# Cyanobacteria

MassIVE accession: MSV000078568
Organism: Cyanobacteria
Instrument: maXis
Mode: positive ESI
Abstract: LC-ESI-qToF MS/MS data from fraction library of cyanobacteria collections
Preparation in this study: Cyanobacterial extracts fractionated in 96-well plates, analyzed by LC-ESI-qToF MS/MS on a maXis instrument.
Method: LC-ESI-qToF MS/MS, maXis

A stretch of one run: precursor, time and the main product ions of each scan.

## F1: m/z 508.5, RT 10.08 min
pico m/z 242.9, int. 0.02; pico m/z 284.3, int. 0.02; pico m/z 306.9, int. 0.08; pico m/z 326.0, int. 0.02; pico m/z 363.6, int. 0.02; pico m/z 388.9, int. 0.02; pico m/z 439.2, int. 0.04; pico m/z 440.1, int. 0.02; pico m/z 506.6, int. 0.05; pico m/z 508.6, int. 1.00

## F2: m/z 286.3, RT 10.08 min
pico m/z 63.1, int. 0.05; pico m/z 99.1, int. 0.04; pico m/z 103.1, int. 0.05; pico m/z 121.0, int. 0.05; pico m/z 173.1, int. 0.06; pico m/z 201.1, int. 0.05; pico m/z 220.0, int. 0.05; pico m/z 262.6, int. 0.06; pico m/z 284.3, int. 1.00; pico m/z 286.3, int. 0.56

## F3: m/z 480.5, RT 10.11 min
pico m/z 125.4, int. 0.04; pico m/z 153.5, int. 0.04; pico m/z 228.3, int. 0.04; pico m/z 242.2, int. 0.04; pico m/z 242.3, int. 0.05; pico m/z 277.5, int. 0.05; pico m/z 285.3, int. 0.04; pico m/z 329.2, int. 0.05; pico m/z 478.3, int. 0.04; pico m/z 480.5, int. 1.00

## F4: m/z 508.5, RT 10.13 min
pico m/z 121.1, int. 0.04; pico m/z 213.2, int. 0.03; pico m/z 227.0, int. 0.05; pico m/z 284.3, int. 0.03; pico m/z 288.9, int. 0.04; pico m/z 366.8, int. 0.04; pico m/z 437.2, int. 0.04; pico m/z 506.6, int. 0.03; pico m/z 508.4, int. 0.03; pico m/z 508.6, int. 1.00

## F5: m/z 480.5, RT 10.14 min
pico m/z 228.3, int. 0.06; pico m/z 363.2, int. 0.04; pico m/z 396.0, int. 0.05; pico m/z 412.8, int. 0.04; pico m/z 413.3, int. 0.07; pico m/z 439.3, int. 0.04; pico m/z 441.3, int. 0.04; pico m/z 464.5, int. 0.06; pico m/z 480.1, int. 0.04; pico m/z 480.5, int. 1.00

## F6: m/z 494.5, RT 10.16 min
pico m/z 159.0, int. 0.02; pico m/z 227.0, int. 0.03; pico m/z 277.2, int. 0.02; pico m/z 283.2, int. 0.02; pico m/z 288.9, int. 0.02; pico m/z 294.9, int. 0.02; pico m/z 333.3, int. 0.02; pico m/z 357.1, int. 0.02; pico m/z 492.5, int. 0.05; pico m/z 494.6, int. 1.00

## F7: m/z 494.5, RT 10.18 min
pico m/z 91.0, int. 0.02; pico m/z 111.1, int. 0.02; pico m/z 159.0, int. 0.02; pico m/z 226.9, int. 0.06; pico m/z 242.3, int. 0.02; pico m/z 324.2, int. 0.02; pico m/z 425.1, int. 0.02; pico m/z 442.9, int. 0.02; pico m/z 492.6, int. 0.03; pico m/z 494.6, int. 1.00

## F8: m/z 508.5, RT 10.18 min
pico m/z 97.1, int. 0.03; pico m/z 256.3, int. 0.04; pico m/z 270.3, int. 0.03; pico m/z 306.9, int. 0.03; pico m/z 371.2, int. 0.04; pico m/z 439.2, int. 0.03; pico m/z 442.9, int. 0.03; pico m/z 498.2, int. 0.03; pico m/z 499.4, int. 0.04; pico m/z 508.6, int. 1.00

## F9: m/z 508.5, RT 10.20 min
pico m/z 242.9, int. 0.03; pico m/z 283.2, int. 0.03; pico m/z 374.9, int. 0.03; pico m/z 439.1, int. 0.03; pico m/z 455.3, int. 0.03; pico m/z 506.4, int. 0.03; pico m/z 506.6, int. 0.03; pico m/z 508.1, int. 0.03; pico m/z 508.6, int. 1.00; pico m/z 508.7, int. 0.04

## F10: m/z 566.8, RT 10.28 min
pico m/z 159.0, int. 0.45; pico m/z 227.0, int. 1.00; pico m/z 277.2, int. 0.15; pico m/z 294.9, int. 0.19; pico m/z 310.3, int. 0.15; pico m/z 362.9, int. 0.97; pico m/z 363.9, int. 0.17; pico m/z 429.1, int. 0.12; pico m/z 430.9, int. 0.39; pico m/z 564.6, int. 0.14

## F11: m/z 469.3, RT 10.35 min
pico m/z 434.4, int. 0.04; pico m/z 466.3, int. 0.08; pico m/z 466.5, int. 0.42; pico m/z 466.8, int. 0.06; pico m/z 467.2, int. 0.03; pico m/z 467.3, int. 0.06; pico m/z 467.5, int. 0.32; pico m/z 467.6, int. 0.03; pico m/z 467.8, int. 0.05; pico m/z 469.4, int. 1.00

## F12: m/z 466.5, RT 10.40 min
pico m/z 227.0, int. 0.05; pico m/z 250.1, int. 0.04; pico m/z 360.9, int. 0.03; pico m/z 365.1, int. 0.04; pico m/z 461.1, int. 0.05; pico m/z 464.4, int. 0.03; pico m/z 466.3, int. 0.08; pico m/z 466.5, int. 1.00; pico m/z 466.6, int. 0.05; pico m/z 466.8, int. 0.05

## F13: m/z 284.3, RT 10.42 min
pico m/z 84.7, int. 0.03; pico m/z 148.0, int. 0.04; pico m/z 191.2, int. 0.03; pico m/z 226.3, int. 0.03; pico m/z 237.1, int. 0.03; pico m/z 239.9, int. 0.03; pico m/z 263.9, int. 0.03; pico m/z 268.3, int. 0.05; pico m/z 284.2, int. 0.03; pico m/z 284.3, int. 1.00

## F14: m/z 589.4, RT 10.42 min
pico m/z 184.9, int. 0.07; pico m/z 227.0, int. 0.08; pico m/z 320.9, int. 0.08; pico m/z 388.9, int. 0.07; pico m/z 456.8, int. 0.08; pico m/z 463.3, int. 0.07; pico m/z 587.5, int. 0.09; pico m/z 589.4, int. 0.13; pico m/z 589.4, int. 1.00; pico m/z 589.5, int. 0.10

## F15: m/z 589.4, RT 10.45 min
pico m/z 184.9, int. 0.03; pico m/z 226.9, int. 0.04; pico m/z 252.9, int. 0.04; pico m/z 437.2, int. 0.04; pico m/z 456.8, int. 0.05; pico m/z 524.8, int. 0.03; pico m/z 555.4, int. 0.03; pico m/z 587.4, int. 0.06; pico m/z 587.5, int. 0.03; pico m/z 589.4, int. 1.00

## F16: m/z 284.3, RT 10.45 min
pico m/z 55.3, int. 0.05; pico m/z 74.4, int. 0.05; pico m/z 94.1, int. 0.05; pico m/z 123.2, int. 0.06; pico m/z 177.7, int. 0.06; pico m/z 240.9, int. 0.05; pico m/z 261.9, int. 0.05; pico m/z 284.3, int. 1.00; pico m/z 284.3, int. 0.12; pico m/z 284.4, int. 0.05

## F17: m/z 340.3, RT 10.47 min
pico m/z 134.0, int. 0.04; pico m/z 136.1, int. 0.04; pico m/z 166.9, int. 0.04; pico m/z 252.6, int. 0.05; pico m/z 254.2, int. 0.06; pico m/z 294.6, int. 0.04; pico m/z 338.1, int. 0.04; pico m/z 338.3, int. 0.10; pico m/z 340.4, int. 1.00; pico m/z 340.7, int. 0.04

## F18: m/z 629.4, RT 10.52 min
pico m/z 227.0, int. 0.14; pico m/z 308.9, int. 0.12; pico m/z 356.9, int. 0.13; pico m/z 362.9, int. 0.11; pico m/z 465.3, int. 0.10; pico m/z 589.8, int. 0.10; pico m/z 598.4, int. 0.09; pico m/z 598.9, int. 0.11; pico m/z 627.5, int. 0.15; pico m/z 629.4, int. 1.00

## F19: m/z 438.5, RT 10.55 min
pico m/z 215.3, int. 0.05; pico m/z 241.1, int. 0.04; pico m/z 253.9, int. 0.03; pico m/z 313.8, int. 0.04; pico m/z 339.2, int. 0.04; pico m/z 369.2, int. 0.03; pico m/z 371.2, int. 0.08; pico m/z 417.3, int. 0.03; pico m/z 438.3, int. 0.04; pico m/z 438.5, int. 1.00

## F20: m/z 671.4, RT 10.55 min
pico m/z 212.2, int. 0.10; pico m/z 227.0, int. 0.37; pico m/z 363.9, int. 0.12; pico m/z 603.4, int. 0.11; pico m/z 611.4, int. 0.37; pico m/z 612.4, int. 0.27; pico m/z 613.4, int. 0.11; pico m/z 668.5, int. 0.12; pico m/z 669.3, int. 0.10; pico m/z 671.4, int. 1.00

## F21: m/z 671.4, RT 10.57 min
pico m/z 159.0, int. 0.08; pico m/z 200.9, int. 0.07; pico m/z 227.0, int. 0.20; pico m/z 362.9, int. 0.08; pico m/z 364.9, int. 0.07; pico m/z 430.9, int. 0.08; pico m/z 611.4, int. 0.18; pico m/z 612.4, int. 0.16; pico m/z 613.4, int. 0.07; pico m/z 671.5, int. 1.00

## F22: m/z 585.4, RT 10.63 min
pico m/z 97.1, int. 0.37; pico m/z 159.0, int. 0.58; pico m/z 161.1, int. 0.36; pico m/z 227.0, int. 0.50; pico m/z 337.2, int. 0.37; pico m/z 378.6, int. 0.38; pico m/z 379.9, int. 0.37; pico m/z 582.4, int. 0.64; pico m/z 583.4, int. 0.58; pico m/z 585.4, int. 1.00

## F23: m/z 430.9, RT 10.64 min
pico m/z 159.0, int. 0.29; pico m/z 226.9, int. 0.10; pico m/z 227.0, int. 1.00; pico m/z 252.9, int. 0.12; pico m/z 294.9, int. 0.17; pico m/z 388.8, int. 0.09; pico m/z 428.3, int. 0.11; pico m/z 429.3, int. 0.11; pico m/z 430.8, int. 0.08; pico m/z 431.3, int. 0.08

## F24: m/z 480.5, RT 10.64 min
pico m/z 79.6, int. 0.04; pico m/z 184.9, int. 0.04; pico m/z 213.6, int. 0.04; pico m/z 227.0, int. 0.04; pico m/z 254.3, int. 0.04; pico m/z 416.3, int. 0.04; pico m/z 441.3, int. 0.11; pico m/z 450.3, int. 0.04; pico m/z 477.0, int. 0.04; pico m/z 480.6, int. 1.00

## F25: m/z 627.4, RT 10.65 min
pico m/z 227.0, int. 0.13; pico m/z 286.8, int. 0.09; pico m/z 311.3, int. 0.11; pico m/z 340.4, int. 0.11; pico m/z 357.2, int. 0.09; pico m/z 488.8, int. 0.10; pico m/z 567.4, int. 0.42; pico m/z 568.4, int. 0.16; pico m/z 625.6, int. 0.09; pico m/z 627.4, int. 1.00

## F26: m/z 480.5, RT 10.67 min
pico m/z 175.0, int. 0.04; pico m/z 209.8, int. 0.04; pico m/z 242.3, int. 0.04; pico m/z 255.8, int. 0.04; pico m/z 270.3, int. 0.05; pico m/z 413.3, int. 0.05; pico m/z 428.0, int. 0.04; pico m/z 441.3, int. 0.05; pico m/z 442.3, int. 0.05; pico m/z 480.5, int. 1.00

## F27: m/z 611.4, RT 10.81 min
pico m/z 227.0, int. 0.35; pico m/z 404.9, int. 0.13; pico m/z 472.9, int. 0.21; pico m/z 475.0, int. 0.14; pico m/z 608.7, int. 0.11; pico m/z 609.0, int. 0.17; pico m/z 609.4, int. 0.21; pico m/z 609.7, int. 0.12; pico m/z 611.4, int. 1.00; pico m/z 611.5, int. 0.14

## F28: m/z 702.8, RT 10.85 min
pico m/z 159.0, int. 0.26; pico m/z 227.0, int. 1.00; pico m/z 228.0, int. 0.20; pico m/z 294.9, int. 0.16; pico m/z 362.9, int. 0.33; pico m/z 430.9, int. 0.74; pico m/z 431.9, int. 0.14; pico m/z 498.9, int. 0.12; pico m/z 566.9, int. 0.17; pico m/z 669.5, int. 0.13

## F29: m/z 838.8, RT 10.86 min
pico m/z 159.0, int. 0.16; pico m/z 227.0, int. 1.00; pico m/z 243.9, int. 0.10; pico m/z 362.9, int. 0.31; pico m/z 430.9, int. 0.22; pico m/z 566.9, int. 0.37; pico m/z 634.9, int. 0.20; pico m/z 698.5, int. 0.10; pico m/z 702.9, int. 0.30; pico m/z 770.8, int. 0.09

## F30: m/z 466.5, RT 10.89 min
pico m/z 207.2, int. 0.06; pico m/z 227.0, int. 0.13; pico m/z 266.0, int. 0.08; pico m/z 357.2, int. 0.05; pico m/z 463.3, int. 0.07; pico m/z 463.4, int. 0.07; pico m/z 463.8, int. 0.09; pico m/z 464.5, int. 0.07; pico m/z 466.3, int. 0.09; pico m/z 466.5, int. 1.00
